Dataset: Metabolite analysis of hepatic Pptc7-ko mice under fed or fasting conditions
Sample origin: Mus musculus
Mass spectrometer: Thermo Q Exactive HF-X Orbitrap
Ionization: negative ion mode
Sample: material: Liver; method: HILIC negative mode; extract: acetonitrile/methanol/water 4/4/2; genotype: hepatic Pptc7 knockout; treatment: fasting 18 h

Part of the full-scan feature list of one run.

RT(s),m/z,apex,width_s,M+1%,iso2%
418,247.0003,6.8e5,10,-,-
418,967.5524,5.8e5,6,43,-
419,946.5792,8.7e5,4,62,32
419,228.9931,7.3e5,52,-,-
419,233.9777,6.9e5,22,-,-
419,214.1079,1.4e6,7,12,-
420,354.0497,6.7e5,13,-,-
420,91.0291,9.3e5,7,-,-
421,790.5378,2.7e6,8,50,19
421,176.0379,2.5e6,7,10,-
421,524.2782,1.2e6,27,-,-
421,84.0444,7.7e5,12,-,-
421,140.9071,6.5e5,3,-,-
421,141.1233,5.3e5,2,-,-
422,892.6070,4.4e6,7,60,18
422,890.5925,2.4e6,7,48,-
422,909.5500,1.9e6,5,59,-
422,899.5663,9.0e5,5,48,-
422,867.5494,1.1e6,8,45,28
422,881.5192,1.1e6,6,53,-
422,794.5713,6.9e5,8,51,-
423,871.5347,1.3e6,5,57,-
423,170.9961,1.5e6,13,-,-
424,137.9856,1.0e6,93,-,-
424,766.5395,3.1e6,8,41,-
424,847.5607,1.9e6,7,47,-
424,838.5608,1.7e6,8,48,-
424,134.0462,1.3e6,18,-,-
424,870.6154,1.1e6,7,23,-
424,843.5498,1.0e6,7,38,-
424,508.2219,7.5e5,8,23,-
424,473.2822,5.5e5,10,-,-
425,452.2781,2.0e6,25,-,-
425,823.5612,1.5e6,7,51,-
425,229.1552,1.5e6,7,14,-
425,480.3094,1.4e6,22,-,-
425,175.0240,1.3e6,7,-,-
425,768.5538,1.1e6,8,46,-
425,318.0828,9.5e5,7,-,-
425,500.2782,7.9e5,27,29,-
425,476.2780,7.8e5,20,29,-
425,336.0393,7.5e5,9,-,-
425,478.2940,7.4e5,17,-,-
425,825.5756,7.2e5,8,-,-
425,147.0289,6.0e5,36,-,-
425,771.5734,5.7e5,7,-,-
426,99.0077,3.4e6,13,6,-
426,196.0279,3.4e6,12,-,-
426,71.0128,1.9e6,66,-,-
426,85.0033,1.6e6,3,-,-
426,114.9353,1.4e6,3,-,-
426,216.1236,1.2e6,8,-,-
427,116.0244,1.5e6,4,-,-
427,146.0272,1.3e6,11,-,-
427,145.0690,8.6e5,13,-,-
427,861.5493,4.2e6,4,52,18
427,208.9853,1.5e6,11,7,-
427,770.5707,1.1e6,7,-,-
427,202.1078,7.1e5,10,-,-
427,827.5942,6.0e5,6,-,-
428,830.5919,7.8e5,6,39,-
428,124.0006,1.9e6,4,-,-
428,229.1442,1.3e6,12,15,-
429,210.0436,4.2e6,13,8,-
429,819.5499,3.4e6,9,49,26
429,123.9011,2.0e6,12,-,-
429,802.5588,1.7e6,4,52,29
429,84.9501,1.5e6,7,-,-
429,114.9352,1.4e6,3,-,-
429,788.5462,9.6e5,4,51,-
429,147.9456,7.3e5,90,-,-
429,790.5630,2.9e6,4,51,-
429,898.5792,2.1e6,7,52,-
429,792.5756,2.0e6,4,40,-
429,148.9056,5.6e5,6,-,-
430,247.0002,6.0e5,8,-,-
430,330.0689,1.1e6,6,10,-
430,155.9459,5.2e5,7,-,-
432,135.0303,1.2e6,5,-,-
432,91.0291,1.1e6,7,-,-
432,349.0762,3.4e6,5,14,-
432,310.9018,2.9e6,6,-,-
432,292.8912,2.9e6,6,-,-
432,233.9237,1.8e6,6,12,9
432,292.9456,1.8e6,6,-,-
432,84.9501,1.4e6,8,-,-
432,234.9211,1.2e6,7,-,-
432,352.0508,1.1e6,4,-,-
432,370.8684,9.4e5,6,26,20
432,900.5902,6.6e5,7,29,-
432,431.0794,5.4e5,4,-,-
433,235.9532,2.2e6,9,-,-
433,314.9275,1.9e6,8,-,-
433,114.9352,1.7e6,3,-,-
433,254.9607,1.7e6,9,-,-
433,374.8941,7.6e5,6,21,-
433,434.8608,6.6e5,6,28,-
433,311.9013,5.7e5,6,-,-
433,148.9056,5.7e5,11,-,-
433,305.0123,5.4e5,12,-,-
433,313.9307,5.2e5,6,-,-
434,148.9692,8.3e5,12,-,-
434,167.9309,1.0e6,12,-,-
435,244.8968,6.0e5,7,-,-
435,336.9094,6.0e5,8,20,-
436,114.9352,1.6e6,3,-,-
438,155.8732,5.6e5,15,-,-
438,124.0006,2.7e6,13,-,-
438,305.0228,1.9e6,10,9,-
438,102.0186,8.7e5,11,-,-
438,271.9402,7.0e5,11,-,-
438,387.0259,5.4e5,8,-,-
439,281.2483,3.6e6,13,-,-
439,91.0291,1.2e6,29,-,-
439,128.0343,1.1e6,89,-,-
439,127.0002,1.4e6,13,-,-
439,141.0461,6.0e5,16,-,-
440,890.5915,3.0e6,4,52,-
441,892.6066,4.5e6,4,52,19
441,888.5764,5.8e5,3,65,-
441,946.5789,1.9e6,3,51,27
441,847.5604,1.5e6,3,52,22
441,867.5491,1.3e6,3,55,23
441,794.5706,9.3e5,2,-,-
441,374.2445,8.1e5,29,-,-
442,790.5391,3.9e6,3,51,17
442,766.5394,2.1e6,4,40,-
442,218.9578,1.5e6,18,-,-
442,862.5605,1.1e6,3,47,-
442,318.0827,1.1e6,8,19,-
442,922.5791,8.3e5,4,53,-
442,234.9754,3.0e6,12,-,-
442,114.9352,1.7e6,8,-,-
442,102.0186,1.5e6,5,-,-
442,823.5607,7.3e5,4,47,-
443,141.1231,1.2e6,15,-,-
443,134.0462,1.1e6,8,-,-
443,838.5603,1.0e6,5,53,-
444,124.0006,1.9e6,5,-,-
444,140.9074,1.5e6,16,-,-
444,79.9563,1.6e6,5,-,-
444,74.0236,9.9e5,6,-,-
444,184.0094,9.0e5,25,-,-
444,106.9798,8.0e5,6,-,-
444,768.5528,7.5e5,4,44,-
445,770.5699,7.2e5,3,58,-
445,174.0011,5.3e5,8,-,-
445,814.5604,4.8e6,3,47,-
445,102.0186,1.8e6,3,-,-
445,134.0462,1.2e6,3,-,-
445,236.9707,1.2e6,9,-,-
445,282.2516,7.0e5,14,-,-
445,476.2776,6.9e5,8,-,-
445,125.9898,6.3e5,6,-,-
445,211.0817,6.2e5,4,-,-
445,740.5229,5.6e5,3,40,-
446,452.2780,2.3e6,7,24,-
446,190.0350,1.9e6,7,-,-
446,898.5789,1.7e6,3,54,26
446,819.5490,1.5e6,3,47,27
446,799.5604,1.5e6,3,53,26
446,140.9850,8.0e5,8,-,-
446,226.0692,6.6e5,19,-,-
446,137.9856,6.2e5,10,-,-
446,277.0562,5.8e5,3,-,-
446,147.0289,5.5e5,7,-,-
446,802.5589,6.7e5,4,60,-
446,188.0921,5.3e5,13,-,-
447,229.0437,4.6e6,8,-,-
447,209.9683,1.9e6,3,-,-
448,790.5608,1.7e6,3,44,-
448,279.2326,3.1e6,14,20,-
448,94.9795,1.8e6,25,-,-
448,792.5753,1.4e6,2,49,-
448,68.0131,1.2e6,12,-,-
448,788.5453,6.7e5,3,43,-
448,236.9769,6.0e5,18,-,-
448,220.9954,5.3e5,20,-,-
449,134.0462,1.3e6,7,-,-
449,141.0469,7.1e5,13,-,-
449,124.0062,5.7e5,8,-,-
449,158.9880,6.1e5,29,-,-
450,123.9010,3.6e6,34,-,-
450,85.0033,2.5e6,28,-,-
450,124.0006,2.0e6,12,-,-
450,102.0186,1.2e6,7,-,-
450,84.9501,1.2e6,10,-,-
450,458.3485,5.3e5,5,28,-
450,82.9531,3.6e6,12,-,-
450,116.0244,2.6e6,48,-,-
450,135.9700,2.0e6,29,-,-
450,253.2169,2.0e6,8,-,-
450,125.8992,1.6e6,44,-,-
450,127.0002,1.5e6,13,-,-
450,283.0282,1.5e6,10,16,-
450,99.0077,1.4e6,5,-,-
450,114.9352,1.4e6,20,-,-
450,202.0255,1.2e6,22,-,-
450,148.9692,1.1e6,31,-,-
450,381.0089,7.0e5,9,12,-
